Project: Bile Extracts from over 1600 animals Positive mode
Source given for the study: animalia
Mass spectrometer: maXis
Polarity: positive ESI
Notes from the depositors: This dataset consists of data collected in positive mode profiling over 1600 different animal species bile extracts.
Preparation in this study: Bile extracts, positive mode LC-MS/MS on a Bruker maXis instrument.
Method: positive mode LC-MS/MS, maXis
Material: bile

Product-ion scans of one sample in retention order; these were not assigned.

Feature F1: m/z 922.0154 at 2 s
MZ = 301.130, 301.188, 320.135, 421.228, 421.261, 422.242, 565.968, 643.803, 643.874, 644.013, 645.015, 677.963, 789.978, 922.015
intensity = 2, 2, 2, 2, 2, 2, 1, 1, 1, 12, 3, 2, 3, 100

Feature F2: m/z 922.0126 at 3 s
MZ = 301.095, 301.149, 377.208, 421.205, 421.231, 565.972, 587.099, 644.013, 644.990, 645.023, 677.981, 789.946, 789.998, 922.014
intensity = 2, 3, 1, 1, 2, 1, 1, 11, 2, 2, 2, 2, 2, 100

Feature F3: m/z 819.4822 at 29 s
MZ = 146.981, 321.140, 421.232, 422.194, 422.232, 423.240
intensity = 3, 10, 100, 5, 22, 4

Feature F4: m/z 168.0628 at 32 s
MZ = 97.010, 102.045, 103.053, 104.058, 105.055, 120.080, 121.082, 122.085, 136.074, 139.058, 141.057, 150.063
intensity = 6, 4, 73, 14, 4, 100, 13, 4, 4, 4, 4, 5

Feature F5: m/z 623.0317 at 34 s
MZ = 331.948, 351.960, 393.969, 395.966, 413.977, 415.970, 455.989, 475.993, 477.989, 478.981, 540.006, 541.012, 558.014, 623.034
intensity = 9, 7, 24, 5, 13, 15, 23, 21, 39, 6, 99, 11, 33, 100

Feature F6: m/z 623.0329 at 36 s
MZ = 329.960, 331.952, 351.958, 393.969, 413.976, 415.970, 455.987, 457.983, 475.993, 477.990, 540.005, 541.004, 558.017, 623.033
intensity = 7, 10, 9, 23, 18, 15, 18, 7, 21, 37, 100, 11, 30, 90

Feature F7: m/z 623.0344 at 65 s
MZ = 289.944, 331.954, 351.958, 393.968, 413.974, 415.969, 455.983, 457.986, 475.994, 477.989, 540.006, 541.004, 558.018, 623.034
intensity = 6, 11, 8, 23, 13, 14, 17, 6, 22, 38, 100, 11, 31, 94

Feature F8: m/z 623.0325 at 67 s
MZ = 289.942, 331.954, 351.962, 393.971, 413.975, 415.971, 455.986, 457.979, 475.992, 477.987, 540.005, 541.006, 558.016, 623.031
intensity = 8, 15, 8, 21, 14, 15, 19, 6, 24, 40, 100, 10, 36, 96

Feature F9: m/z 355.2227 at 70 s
MZ = 98.982, 116.050, 134.058, 149.096, 162.053, 163.059, 199.074, 210.066, 219.180, 245.095, 261.059, 263.041, 283.264, 303.140
intensity = 9, 9, 8, 5, 100, 5, 15, 5, 12, 5, 6, 7, 11, 5

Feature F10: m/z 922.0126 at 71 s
MZ = 288.035, 301.111, 301.149, 433.935, 442.838, 526.108, 605.221, 644.008, 677.923, 677.972, 789.990, 790.952, 906.495, 922.014
intensity = 1, 1, 2, 1, 1, 1, 1, 2, 1, 1, 2, 1, 1, 100

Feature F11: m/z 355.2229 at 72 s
MZ = 98.989, 124.999, 134.025, 134.060, 138.052, 152.080, 162.053, 163.060, 199.076, 220.069, 224.051, 258.029, 275.108, 283.250
intensity = 5, 7, 4, 7, 6, 4, 100, 14, 11, 4, 4, 5, 4, 5

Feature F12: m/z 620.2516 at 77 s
MZ = 125.989, 289.940, 331.953, 351.959, 393.968, 413.976, 415.973, 455.988, 457.975, 475.995, 477.989, 540.006, 541.009, 558.018
intensity = 4, 7, 14, 7, 21, 14, 14, 17, 6, 23, 38, 100, 10, 33

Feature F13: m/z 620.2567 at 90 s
MZ = 289.943, 331.954, 351.959, 393.970, 413.978, 415.973, 455.987, 457.986, 475.993, 477.988, 478.981, 540.006, 541.008, 558.015
intensity = 5, 11, 10, 24, 15, 14, 18, 6, 20, 40, 5, 100, 10, 30

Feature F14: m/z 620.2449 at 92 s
MZ = 269.934, 331.954, 351.959, 373.965, 393.970, 413.975, 415.972, 455.986, 457.981, 475.993, 477.988, 540.005, 541.002, 558.017
intensity = 6, 13, 9, 6, 19, 13, 17, 19, 8, 24, 44, 100, 10, 34

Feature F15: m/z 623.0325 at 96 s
MZ = 289.942, 331.953, 351.959, 393.970, 395.966, 413.972, 415.972, 455.987, 475.994, 477.989, 540.006, 541.012, 558.015, 623.032
intensity = 6, 10, 8, 19, 5, 13, 14, 17, 21, 35, 100, 12, 30, 90

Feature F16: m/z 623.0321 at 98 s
MZ = 289.942, 331.953, 351.958, 393.970, 413.977, 415.971, 455.985, 457.983, 475.993, 477.989, 540.005, 541.009, 558.017, 623.030
intensity = 7, 12, 7, 20, 14, 13, 16, 7, 21, 39, 100, 13, 34, 95

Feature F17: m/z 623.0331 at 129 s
MZ = 289.944, 331.955, 351.961, 393.969, 413.977, 415.975, 455.988, 457.988, 475.993, 477.991, 540.006, 541.010, 558.018, 623.031
intensity = 8, 11, 8, 22, 14, 15, 19, 6, 21, 35, 100, 11, 32, 86

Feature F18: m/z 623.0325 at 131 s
MZ = 289.943, 331.953, 351.960, 393.969, 413.977, 415.974, 455.986, 457.986, 475.992, 477.987, 540.007, 541.006, 558.015, 623.033
intensity = 8, 12, 9, 25, 16, 15, 22, 8, 24, 41, 100, 12, 38, 91

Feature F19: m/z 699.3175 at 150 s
MZ = 146.981, 221.057, 301.052, 321.142, 322.128, 322.157, 323.142, 371.045, 407.231, 421.231, 422.236, 423.242, 621.999, 622.060
intensity = 10, 4, 2, 25, 3, 3, 2, 2, 3, 100, 18, 4, 2, 3

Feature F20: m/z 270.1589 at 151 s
MZ = 98.989, 137.061, 138.036, 177.049, 178.090, 185.070, 189.097, 212.086, 242.022, 253.119, 255.128, 268.134, 268.147, 270.158
intensity = 4, 4, 4, 3, 3, 4, 4, 4, 4, 4, 5, 10, 12, 100

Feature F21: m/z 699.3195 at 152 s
MZ = 146.979, 221.036, 221.059, 236.082, 301.052, 310.181, 321.141, 390.328, 419.150, 421.146, 421.229, 422.169, 422.233, 423.222
intensity = 12, 4, 4, 3, 3, 6, 27, 3, 3, 8, 100, 3, 29, 3

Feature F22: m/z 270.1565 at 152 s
MZ = 134.051, 136.075, 138.054, 164.066, 166.049, 176.084, 187.088, 195.059, 195.081, 212.069, 216.968, 234.143, 252.109, 268.143
intensity = 12, 17, 10, 25, 14, 14, 12, 13, 12, 14, 15, 12, 11, 100

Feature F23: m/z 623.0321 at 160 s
MZ = 289.940, 331.951, 351.960, 393.968, 413.975, 415.969, 455.987, 457.990, 475.994, 477.990, 540.007, 541.007, 558.015, 623.032
intensity = 8, 12, 9, 19, 11, 14, 19, 7, 20, 44, 100, 13, 33, 95

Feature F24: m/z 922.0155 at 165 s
MZ = 287.089, 301.064, 315.098, 372.119, 421.216, 483.174, 490.156, 496.055, 544.090, 549.059, 605.035, 644.018, 789.986, 922.015
intensity = 1, 2, 1, 1, 1, 1, 1, 2, 2, 1, 2, 3, 3, 100

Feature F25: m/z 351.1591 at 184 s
MZ = 189.103, 198.090, 217.097, 227.114, 241.100, 255.109, 256.112, 259.105, 273.120, 274.130, 283.115, 287.107, 287.139, 301.121
intensity = 17, 17, 100, 26, 62, 82, 18, 99, 34, 21, 19, 23, 21, 24

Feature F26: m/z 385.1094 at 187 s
MZ = 105.069, 138.052, 152.049, 167.070, 168.071, 175.111, 177.050, 191.146, 233.034, 251.182, 269.150, 327.075, 369.206, 383.192
intensity = 4, 4, 9, 100, 12, 5, 5, 5, 5, 4, 4, 11, 6, 4

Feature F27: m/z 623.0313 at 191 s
MZ = 289.944, 331.955, 351.957, 353.954, 393.972, 413.976, 415.969, 455.986, 475.994, 477.989, 540.005, 541.010, 558.018, 623.033
intensity = 8, 12, 9, 6, 25, 15, 14, 16, 28, 39, 100, 12, 35, 94

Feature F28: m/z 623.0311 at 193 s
MZ = 289.940, 331.952, 351.957, 393.970, 413.974, 415.971, 455.988, 457.981, 475.993, 477.989, 540.007, 541.010, 558.018, 623.032
intensity = 6, 11, 8, 22, 17, 14, 19, 6, 25, 40, 100, 11, 34, 96

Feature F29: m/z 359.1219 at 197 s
MZ = 229.097, 230.101, 253.099, 255.115, 257.090, 258.096, 271.108, 281.091, 283.106, 285.089, 299.102, 327.095, 328.106, 359.122
intensity = 36, 6, 6, 3, 100, 20, 8, 5, 13, 15, 7, 10, 3, 5

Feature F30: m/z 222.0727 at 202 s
MZ = 106.063, 134.057, 141.068, 142.076, 148.035, 149.021, 152.061, 162.053, 163.053, 169.069, 170.071, 180.065, 181.071, 190.048
intensity = 16, 40, 55, 91, 15, 20, 19, 100, 13, 17, 33, 48, 12, 12

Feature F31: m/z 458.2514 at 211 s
MZ = 104.104, 125.000, 152.069, 166.047, 169.105, 180.071, 184.072, 185.075, 226.101, 243.160, 275.106, 285.090, 426.216, 439.132
intensity = 17, 11, 4, 3, 4, 5, 100, 4, 5, 6, 3, 3, 12, 3

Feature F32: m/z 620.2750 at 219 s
MZ = 126.053, 138.053, 168.064, 186.076, 204.085, 331.957, 393.969, 413.972, 415.970, 455.987, 475.993, 477.989, 540.005, 558.017
intensity = 11, 26, 12, 15, 19, 11, 22, 10, 13, 22, 20, 37, 100, 31

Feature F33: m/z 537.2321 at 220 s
MZ = 141.018, 239.141, 265.156, 267.172, 269.188, 311.196, 325.178, 326.076, 343.189, 344.085, 359.110, 360.115, 361.116, 361.198
intensity = 7, 8, 7, 6, 7, 7, 13, 10, 11, 10, 100, 26, 7, 7

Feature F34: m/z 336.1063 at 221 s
MZ = 188.070, 212.095, 213.100, 214.101, 226.070, 227.077, 230.088, 240.090, 241.094, 242.099, 256.114, 257.131, 283.105, 284.108
intensity = 17, 10, 12, 12, 20, 30, 17, 10, 56, 100, 23, 19, 12, 35

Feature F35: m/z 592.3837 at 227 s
MZ = 126.054, 138.052, 184.072, 204.085, 387.067, 388.069, 402.095, 416.349, 417.035, 417.117, 417.355, 418.124, 554.233, 592.383
intensity = 7, 7, 10, 16, 18, 5, 11, 72, 4, 84, 20, 13, 5, 100

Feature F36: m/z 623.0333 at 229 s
MZ = 289.943, 331.952, 351.961, 393.970, 413.973, 415.103, 415.971, 455.986, 475.994, 477.989, 540.006, 541.010, 558.017, 623.030
intensity = 8, 12, 8, 21, 13, 10, 15, 16, 22, 36, 96, 12, 33, 100

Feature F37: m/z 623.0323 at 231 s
MZ = 289.943, 331.953, 351.957, 393.972, 395.967, 413.978, 415.972, 455.985, 475.992, 477.988, 540.006, 541.006, 558.018, 623.031
intensity = 7, 11, 9, 21, 7, 16, 13, 19, 24, 47, 97, 9, 38, 100

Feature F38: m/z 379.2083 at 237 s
MZ = 121.062, 123.076, 145.096, 147.116, 163.111, 173.094, 241.095, 255.113, 267.173, 268.181, 269.192, 283.101, 297.182, 343.188
intensity = 100, 25, 24, 86, 41, 27, 36, 50, 46, 69, 22, 40, 26, 38

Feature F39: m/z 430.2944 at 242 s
MZ = 121.100, 133.101, 169.104, 177.128, 184.074, 199.148, 209.132, 211.149, 213.158, 227.181, 253.196, 327.138, 337.251, 430.296
intensity = 7, 8, 7, 7, 7, 14, 8, 11, 8, 7, 9, 9, 14, 100

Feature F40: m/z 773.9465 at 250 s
MZ = 319.242, 337.251, 338.254, 462.265, 463.269, 464.266, 480.276, 481.280, 482.277, 498.287, 499.289, 500.291, 516.299, 517.300
intensity = 2, 15, 4, 100, 30, 8, 43, 12, 4, 29, 8, 2, 11, 3

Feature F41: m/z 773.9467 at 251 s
MZ = 319.241, 337.251, 338.253, 462.266, 463.269, 464.267, 480.276, 481.280, 482.280, 498.287, 499.290, 500.289, 516.298, 517.302
intensity = 3, 16, 4, 100, 29, 9, 42, 13, 4, 28, 8, 3, 10, 3

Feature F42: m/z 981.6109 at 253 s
MZ = 335.235, 337.252, 338.255, 410.269, 412.281, 413.288, 430.291, 462.267, 463.269, 464.270, 480.276, 481.279, 498.289, 499.290
intensity = 7, 31, 6, 8, 21, 7, 11, 100, 31, 11, 33, 9, 19, 7

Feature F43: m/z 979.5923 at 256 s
MZ = 335.237, 337.251, 410.268, 428.279, 446.288, 447.292, 462.265, 463.270, 464.296, 465.301, 480.276, 481.282, 498.287, 516.299
intensity = 7, 17, 7, 13, 35, 9, 100, 30, 37, 12, 38, 12, 21, 7

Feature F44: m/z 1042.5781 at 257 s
MZ = 337.251, 338.253, 446.288, 462.266, 463.270, 464.272, 480.276, 481.281, 482.280, 498.287, 499.292, 516.297, 517.306, 538.280
intensity = 20, 5, 6, 100, 32, 13, 46, 12, 5, 24, 6, 10, 3, 4

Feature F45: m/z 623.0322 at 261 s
MZ = 309.255, 331.954, 351.961, 393.969, 413.977, 415.972, 455.988, 457.983, 475.994, 477.990, 540.006, 541.007, 558.015, 623.033
intensity = 7, 13, 8, 21, 15, 14, 18, 7, 22, 39, 94, 13, 31, 100

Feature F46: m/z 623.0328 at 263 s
MZ = 289.944, 331.953, 351.961, 393.969, 413.976, 415.972, 455.988, 457.983, 475.995, 477.989, 540.007, 541.011, 558.017, 623.031
intensity = 6, 11, 7, 20, 14, 14, 17, 6, 22, 36, 94, 10, 32, 100

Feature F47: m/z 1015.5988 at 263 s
MZ = 337.252, 355.262, 462.266, 463.267, 464.278, 480.276, 481.280, 482.284, 498.286, 499.289, 500.287, 516.295, 520.270, 521.274
intensity = 8, 12, 37, 10, 9, 70, 20, 8, 100, 32, 12, 8, 67, 19

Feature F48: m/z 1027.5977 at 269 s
MZ = 335.236, 414.297, 460.249, 461.252, 462.263, 464.281, 465.284, 466.281, 478.259, 480.280, 482.293, 483.299, 498.290, 522.286
intensity = 9, 3, 24, 8, 6, 100, 26, 8, 4, 4, 14, 4, 3, 8

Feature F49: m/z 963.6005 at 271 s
MZ = 335.235, 336.238, 410.267, 411.270, 412.279, 428.277, 429.281, 430.291, 446.290, 464.286, 465.286, 466.287, 480.276, 482.293
intensity = 28, 8, 32, 9, 10, 61, 19, 10, 27, 100, 25, 8, 9, 8

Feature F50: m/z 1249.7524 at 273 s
MZ = 204.086, 412.267, 430.292, 431.305, 448.308, 464.281, 466.318, 467.314, 482.296, 500.300, 931.634, 965.630, 966.633, 999.605
intensity = 31, 13, 47, 13, 37, 27, 100, 25, 15, 33, 20, 14, 12, 14

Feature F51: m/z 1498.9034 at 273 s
MZ = 204.084, 412.285, 430.294, 448.304, 464.286, 466.314, 467.315, 482.289, 500.305, 501.306, 931.628, 932.635, 965.621, 999.612
intensity = 17, 15, 28, 35, 25, 100, 30, 33, 58, 29, 30, 14, 23, 24

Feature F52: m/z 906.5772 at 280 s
MZ = 339.267, 354.277, 372.287, 408.310, 464.281, 465.285, 466.283, 482.293, 483.293, 500.303, 501.305
intensity = 5, 5, 4, 2, 100, 30, 8, 15, 5, 11, 3

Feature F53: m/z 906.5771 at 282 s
MZ = 337.251, 339.268, 354.279, 355.277, 372.286, 390.301, 408.311, 464.281, 465.284, 466.283, 482.291, 483.291, 500.304, 501.301
intensity = 2, 5, 10, 3, 9, 3, 3, 100, 30, 10, 15, 5, 12, 3

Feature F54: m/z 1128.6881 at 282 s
MZ = 381.313, 382.319, 399.325, 400.327, 417.333, 464.281, 465.285, 466.283, 482.292, 483.294, 500.303, 501.306, 557.350, 575.357
intensity = 19, 7, 31, 8, 15, 100, 29, 8, 24, 7, 25, 7, 5, 6

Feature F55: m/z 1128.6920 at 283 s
MZ = 381.314, 382.316, 399.323, 400.329, 417.335, 464.280, 465.284, 466.281, 482.290, 483.294, 500.303, 501.307, 557.349, 575.361
intensity = 19, 6, 28, 9, 14, 100, 30, 7, 22, 7, 24, 6, 6, 6

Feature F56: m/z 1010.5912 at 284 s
MZ = 464.281, 465.283, 466.288, 482.293, 483.295, 500.302, 501.305, 502.304, 504.278, 512.334, 522.286, 523.286, 524.289, 999.610
intensity = 100, 29, 9, 47, 12, 69, 22, 6, 5, 6, 59, 16, 5, 7

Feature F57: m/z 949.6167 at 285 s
MZ = 339.266, 340.268, 414.299, 415.302, 432.308, 433.313, 464.281, 465.284, 466.282, 482.290, 483.294, 500.303, 501.308
intensity = 8, 3, 51, 15, 21, 6, 100, 33, 10, 14, 5, 12, 4

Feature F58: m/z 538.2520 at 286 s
MZ = 104.103, 155.035, 184.070, 185.072, 227.141, 227.188, 273.143, 297.215, 337.251, 484.300, 502.232, 520.244, 521.249, 538.253
intensity = 7, 5, 93, 13, 5, 4, 4, 5, 6, 4, 15, 25, 9, 100

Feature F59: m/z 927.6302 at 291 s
MZ = 337.251, 338.255, 355.262, 412.283, 426.298, 427.302, 430.294, 444.310, 445.312, 446.291, 448.304, 449.309, 462.319, 480.331
intensity = 29, 7, 10, 10, 100, 30, 15, 42, 13, 9, 50, 15, 13, 18

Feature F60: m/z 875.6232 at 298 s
MZ = 157.084, 253.196, 355.261, 369.312, 373.272, 395.292, 411.288, 412.284, 413.302, 414.306, 429.296, 430.295, 431.313, 432.315
intensity = 8, 7, 21, 7, 12, 11, 10, 13, 100, 28, 7, 10, 53, 15
